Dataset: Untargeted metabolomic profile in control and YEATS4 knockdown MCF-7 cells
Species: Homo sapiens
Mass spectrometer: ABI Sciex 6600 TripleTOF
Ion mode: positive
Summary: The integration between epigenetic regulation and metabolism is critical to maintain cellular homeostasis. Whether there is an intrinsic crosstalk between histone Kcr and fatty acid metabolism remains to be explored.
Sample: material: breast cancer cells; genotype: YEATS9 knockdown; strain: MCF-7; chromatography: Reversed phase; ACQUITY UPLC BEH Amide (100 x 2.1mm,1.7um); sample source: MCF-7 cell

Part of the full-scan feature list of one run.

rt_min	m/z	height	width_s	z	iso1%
6.18	429.075	5.7e3	3	-	-
6.18	469.084	5.2e3	3	-	-
6.18	644.140	4.9e3	3	-	-
6.18	88.041	4.7e3	3	-	-
6.18	461.103	3.8e3	3	-	-
6.18	433.141	3.4e3	4	-	-
6.18	1114.286	3.3e3	3	-	-
6.18	314.043	2.3e3	3	-	-
6.18	357.263	2.3e3	7	-	-
6.18	391.173	2.2e3	5	-	-
6.18	666.122	1.9e3	3	-	-
6.18	155.016	1.7e3	3	-	-
6.18	438.127	1.4e3	3	-	-
6.19	684.151	1.0e4	3	-	-
6.19	883.246	9.2e3	3	-	-
6.19	668.185	8.4e3	3	-	-
6.19	921.199	7.6e3	3	1	25
6.19	706.134	6.9e3	3	-	-
6.19	905.230	6.9e3	3	1	32
6.19	646.203	6.6e3	3	-	-
6.19	62.062	3.7e3	3	-	-
6.19	728.119	3.6e3	4	1	27
6.19	687.159	3.4e3	3	-	-
6.19	1136.265	2.8e3	3	-	-
6.19	826.541	1.9e3	9	1	61
6.19	691.169	1.7e3	3	-	-
6.19	1044.616	1.5e3	4	2	112
6.19	1098.316	1.4e3	3	-	-
6.20	965.166	1.1e4	4	1	27
6.20	943.185	1.0e4	3	1	26
6.20	712.149	5.4e3	4	-	-
6.20	949.195	5.0e3	4	-	-
6.20	734.135	4.3e3	4	-	-
6.20	971.186	3.7e3	3	-	-
6.20	698.150	3.1e3	3	-	-
6.20	981.141	3.1e3	4	-	-
6.20	1180.233	2.9e3	3	-	-
6.20	203.057	2.7e3	10	-	-
6.20	497.085	2.6e3	4	-	-
6.20	449.224	2.3e3	3	-	-
6.20	413.771	2.3e3	7	-	-
6.20	959.157	2.2e3	3	-	-
6.20	1196.200	2.0e3	3	-	-
6.20	709.140	1.8e3	3	-	-
6.20	720.134	1.6e3	3	-	-
6.20	702.881	1.5e3	4	-	-
6.21	361.222	5.4e3	3	-	-
6.21	95.063	5.2e3	11	-	-
6.21	401.080	4.8e3	3	-	-
6.21	366.087	3.8e3	2	-	-
6.21	81.046	3.3e3	16	-	-
6.21	251.132	3.2e3	12	-	-
6.21	82.054	2.3e3	25	-	-
6.21	109.079	1.6e3	36	-	-
6.21	138.070	1.6e3	7	-	-
6.22	83.062	1.1e4	20	-	-
6.22	93.047	7.9e3	11	1	8
6.22	480.132	3.2e3	3	-	-
6.22	384.202	3.0e3	6	-	-
6.22	129.662	1.6e3	15	-	-
6.22	591.824	1.5e3	4	-	-
6.23	293.095	3.9e3	3	-	-
6.23	808.180	2.5e3	3	1	38
6.23	256.102	1.6e3	4	-	-
6.25	721.394	1.3e4	4	1	40
6.25	214.066	7.2e3	5	-	-
6.25	186.014	6.8e3	6	-	-
6.25	263.096	3.8e3	2	-	-
6.25	355.056	2.9e3	4	-	-
6.25	192.031	2.3e3	4	-	-
6.25	332.089	1.8e3	3	-	-
6.25	863.024	1.6e3	4	-	-
6.26	418.257	9.0e3	4	1	18
6.26	317.195	5.1e3	3	1	16
6.26	429.175	4.5e3	3	-	-
6.26	445.150	2.2e3	3	-	-
6.26	407.193	1.8e3	3	-	-
6.26	862.773	1.6e3	4	2	60
6.27	262.138	1.3e4	3	-	-
6.27	645.828	5.0e3	3	2	61
6.27	360.156	2.5e3	4	-	-
6.27	657.322	1.6e3	3	-	-
6.28	493.112	4.8e3	4	1	23
6.28	276.128	2.6e3	4	-	-
6.28	852.433	2.2e3	3	-	-
6.28	603.274	2.2e3	5	-	-
6.29	653.149	8.7e3	5	1	46
6.29	830.449	3.7e3	3	1	46
6.29	340.091	2.8e3	4	-	-
6.29	702.417	2.2e3	5	1	41
6.29	639.184	2.1e3	4	-	-
6.29	581.288	1.4e3	3	-	-
6.30	291.076	1.2e4	5	1	20
6.30	88.041	1.1e4	5	-	-
6.30	637.181	8.5e3	5	-	-
6.30	177.039	8.1e3	5	-	-
6.30	245.068	7.9e3	5	-	-
6.30	307.164	6.8e3	5	-	-
6.30	688.145	6.4e3	3	1	31
6.30	144.016	3.1e3	3	-	-
